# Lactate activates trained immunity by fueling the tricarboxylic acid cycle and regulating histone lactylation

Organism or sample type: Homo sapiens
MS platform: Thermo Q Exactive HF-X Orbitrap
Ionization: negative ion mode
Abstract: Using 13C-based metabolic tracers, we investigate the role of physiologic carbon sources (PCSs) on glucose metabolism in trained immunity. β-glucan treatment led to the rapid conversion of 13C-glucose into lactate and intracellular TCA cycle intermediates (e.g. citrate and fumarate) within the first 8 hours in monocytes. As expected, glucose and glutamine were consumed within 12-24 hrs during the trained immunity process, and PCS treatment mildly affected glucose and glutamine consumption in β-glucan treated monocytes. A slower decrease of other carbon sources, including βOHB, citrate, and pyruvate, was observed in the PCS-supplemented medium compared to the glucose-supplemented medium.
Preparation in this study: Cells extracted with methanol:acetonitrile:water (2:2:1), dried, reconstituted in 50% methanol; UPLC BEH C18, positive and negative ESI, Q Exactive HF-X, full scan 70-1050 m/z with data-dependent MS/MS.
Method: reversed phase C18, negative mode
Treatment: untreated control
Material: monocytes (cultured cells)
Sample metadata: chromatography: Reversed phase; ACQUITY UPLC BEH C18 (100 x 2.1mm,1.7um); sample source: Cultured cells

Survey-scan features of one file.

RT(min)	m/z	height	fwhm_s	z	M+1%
7.95	904.1588	1.9e3	4	-	-
7.95	886.1878	1.8e3	3	-	-
7.95	752.1909	1.8e3	3	-	-
7.95	666.2375	1.7e3	2	-	-
7.95	902.1605	1.7e3	2	-	-
7.95	665.2178	1.6e3	10	-	-
7.95	970.1490	1.6e3	3	-	-
7.95	868.1819	1.5e3	3	-	-
7.95	854.2296	1.4e3	3	-	-
7.95	688.2217	1.4e3	3	-	-
7.95	816.1843	1.4e3	4	-	-
7.95	960.1938	1.4e3	3	-	-
7.95	702.2785	1.3e3	3	-	-
7.95	698.1947	1.3e3	3	-	-
7.95	776.5384	1.2e3	4	-	-
7.95	696.2578	1.2e3	3	-	-
7.95	663.5093	1.0e3	3	-	-
7.95	720.2754	1.0e3	5	-	-
7.95	694.2924	9.5e2	3	-	-
7.95	768.1824	9.4e2	3	-	-
7.95	700.1913	8.3e2	3	-	-
7.96	763.2575	1.6e4	4	1	43
7.96	644.2465	4.1e3	4	1	40
7.96	640.2345	3.2e3	4	-	-
7.96	787.2437	2.1e3	3	-	-
7.96	751.1941	2.0e3	4	-	-
7.96	808.1485	1.6e3	4	-	-
7.96	648.2216	1.5e3	4	-	-
7.96	819.1806	1.5e3	4	-	-
7.96	792.1978	1.4e3	4	-	-
7.96	724.2600	1.4e3	2	-	-
7.96	788.5294	1.1e3	7	-	-
7.96	803.2079	8.0e2	3	-	-
7.96	798.1935	1.6e3	4	-	-
7.96	717.4986	1.5e3	3	-	-
7.96	938.1964	1.0e3	3	-	-
7.97	675.2841	3.4e3	5	-	-
7.97	753.4450	1.0e3	3	-	-
7.98	749.5103	1.4e3	4	-	-
7.98	874.5666	9.4e2	3	-	-
7.98	689.1408	8.6e2	4	-	-
7.99	664.3117	5.8e3	6	-	-
7.99	682.5167	8.9e2	13	-	-
7.99	918.5345	2.1e3	2	-	-
7.99	972.3353	1.9e3	4	-	-
7.99	669.4976	1.4e3	4	-	-
7.99	802.5665	9.5e2	5	-	-
8.00	815.5593	9.6e2	5	-	-
8.00	643.5014	9.1e2	4	-	-
8.00	641.2582	8.8e2	4	-	-
8.01	651.2825	2.4e4	8	1	40
8.01	659.1747	2.2e3	3	-	-
8.01	676.3521	2.0e3	11	1	57
8.01	683.1026	9.9e2	4	-	-
8.01	854.5064	1.5e3	4	-	-
8.03	732.3004	3.1e3	10	-	-
8.03	984.3355	1.8e3	7	-	-
8.03	665.3152	1.6e3	6	-	-
8.03	692.3469	1.2e3	13	-	-
8.03	691.2789	1.8e3	10	-	-
8.03	686.2961	1.6e3	8	-	-
8.03	648.2835	8.9e2	7	-	-
8.03	700.3150	8.8e2	3	-	-
8.03	683.5119	8.6e2	3	-	-
8.03	652.3138	8.2e2	6	-	-
8.04	656.2862	1.2e3	3	-	-
8.04	874.5662	1.1e3	2	-	-
8.05	860.5885	1.4e3	5	-	-
8.05	662.2965	2.0e3	4	-	-
8.05	930.0174	1.5e3	4	2	127
8.06	919.0268	7.1e3	4	2	99
8.06	667.2770	2.4e3	6	-	-
8.06	672.2798	1.6e3	10	-	-
8.06	941.0115	1.4e3	4	2	119
8.07	753.4449	1.4e3	6	-	-
8.07	749.5111	1.1e3	4	-	-
8.07	704.4356	8.9e2	4	-	-
8.07	749.1538	1.3e3	6	-	-
8.08	726.2908	8.7e2	4	-	-
8.09	641.4853	1.6e3	5	1	55
8.09	694.7937	9.0e2	4	-	-
8.09	787.2592	9.6e2	4	-	-
8.10	676.2870	1.2e3	3	-	-
8.11	653.2867	1.9e3	2	-	-
8.11	881.5191	1.6e3	3	-	-
8.11	796.2964	1.4e3	7	-	-
8.11	729.3108	1.2e3	5	-	-
8.12	677.2757	2.4e3	4	-	-
8.13	1014.0341	3.7e3	3	-	-
8.13	733.3036	1.1e3	11	-	-
8.13	705.1067	9.2e2	3	-	-
8.13	687.4522	1.7e3	8	-	-
8.13	1013.5306	1.6e3	4	-	-
8.13	701.0949	1.2e3	4	-	-
8.13	686.2966	1.0e3	4	-	-
8.13	763.0661	8.3e2	3	-	-
8.14	669.4966	4.9e3	7	-	-
8.14	788.8932	3.1e3	4	1	61
8.14	673.1454	2.6e3	6	-	-
8.14	684.3207	2.4e3	4	-	-
8.14	841.0828	1.2e3	6	-	-
8.14	785.1785	9.6e2	2	-	-
8.14	819.1002	9.0e2	4	-	-
8.15	643.5012	1.1e4	6	-	-
8.15	645.4384	8.8e3	5	1	37
8.15	713.4273	4.5e3	5	1	42
8.15	683.1023	4.1e3	5	-	-
8.15	711.1237	2.3e3	6	-	-
8.15	757.1308	2.0e3	6	-	-
8.15	925.0424	1.7e3	5	-	-
8.15	663.1162	1.5e3	6	-	-
8.15	649.2664	1.3e3	4	-	-
8.15	641.1344	1.2e3	4	-	-
8.15	703.3990	1.0e3	3	-	-
8.15	764.3651	8.7e2	2	-	-
8.15	644.1383	8.4e2	6	-	-
8.15	683.1278	1.5e3	6	-	-
8.15	965.7556	1.2e3	6	-	-
8.15	685.4363	1.1e3	4	-	-
8.16	789.3949	2.2e3	3	-	-
8.16	721.0784	1.6e3	4	-	-
8.17	803.3979	1.8e3	4	-	-
8.17	735.4093	1.3e3	4	-	-
8.17	703.1575	1.2e3	3	-	-
8.17	641.2488	8.7e2	9	-	-
8.17	736.4979	7.7e2	5	-	-
8.17	722.4821	2.6e3	6	-	-
8.17	751.1162	1.8e3	8	-	-
8.17	680.9630	1.6e3	2	-	-
8.17	799.8847	1.5e3	3	-	-
8.17	849.4043	1.4e3	4	-	-
8.17	697.4208	1.2e3	4	-	-
8.17	854.5965	9.0e2	5	-	-
8.18	644.5044	4.7e3	6	1	30
8.18	645.1489	3.9e3	6	1	35
8.18	689.1421	2.6e3	6	-	-
8.18	643.1346	2.3e3	14	-	-
8.18	677.2996	1.8e3	5	-	-
8.18	680.3028	1.6e3	13	1	44
8.18	788.3642	1.6e3	3	-	-
8.18	779.1122	1.5e3	6	-	-
8.18	782.4192	1.4e3	4	-	-
8.18	871.3859	1.0e3	4	-	-
8.18	724.2725	9.9e2	3	-	-
8.18	730.4682	9.9e2	4	-	-
8.18	685.1461	9.2e2	4	-	-
8.19	673.4770	1.7e3	7	-	-
8.19	883.4765	1.5e3	5	-	-
8.19	643.3120	1.5e3	11	-	-
8.19	847.0287	9.9e2	3	-	-
8.19	663.4511	1.4e3	4	-	-
8.19	681.4820	1.1e3	3	-	-
8.19	835.5383	9.6e2	5	-	-
8.19	676.3522	7.7e2	3	-	-
8.20	678.3315	1.1e3	5	-	-
8.21	883.5453	1.0e3	4	-	-
8.21	887.7083	1.9e3	3	-	-
8.21	683.3096	1.5e3	6	-	-
8.21	788.5291	1.5e3	11	-	-
8.21	812.5506	8.4e2	4	-	-
8.22	641.4856	7.0e3	7	1	48
8.22	848.2902	1.7e3	4	-	-
8.22	655.4282	1.4e3	2	-	-
8.22	664.3132	1.3e3	7	-	-
8.22	720.4670	1.1e3	2	-	-
8.22	705.5032	1.0e3	7	-	-
8.22	665.4331	9.6e2	2	-	-
8.22	666.3063	9.6e2	7	-	-
8.22	679.3886	3.0e3	2	1	27
8.22	733.4795	1.2e3	4	-	-
8.22	705.5211	8.1e2	3	-	-
8.24	816.4586	2.0e3	4	-	-
8.24	640.2541	1.9e3	9	1	49
8.24	1004.5470	1.5e3	4	-	-
8.24	745.4780	1.2e3	4	-	-
8.24	693.5455	3.9e3	4	-	-
8.24	1004.0463	2.7e3	3	-	-
8.24	708.2427	2.7e3	8	-	-
8.24	650.2903	1.6e3	7	-	-
8.24	714.2301	1.5e3	6	-	-
8.25	728.3077	6.0e3	9	1	34
8.25	796.2963	3.2e3	8	1	43
8.25	774.5141	1.1e3	2	-	-
8.26	653.2989	3.2e3	11	1	38
8.26	665.2180	1.4e3	12	-	-
8.26	710.3578	1.2e3	10	-	-
8.26	770.2732	9.2e2	3	-	-
8.26	1046.8527	2.9e3	4	-	-
8.26	971.6629	2.8e3	8	-	-
8.26	863.5701	1.1e3	4	-	-
8.26	687.1824	1.0e3	8	-	-
8.26	875.5720	9.5e2	3	-	-
8.28	643.4228	2.6e3	4	1	65
8.28	711.4119	1.6e3	6	-	-
8.28	685.4941	1.2e3	2	-	-
8.28	1038.5225	8.1e3	4	3	120
8.28	649.4211	4.4e3	3	-	-
8.28	1039.8594	3.3e3	4	-	-
8.28	1045.8495	2.2e3	4	3	146
8.28	724.2743	2.1e3	4	1	46
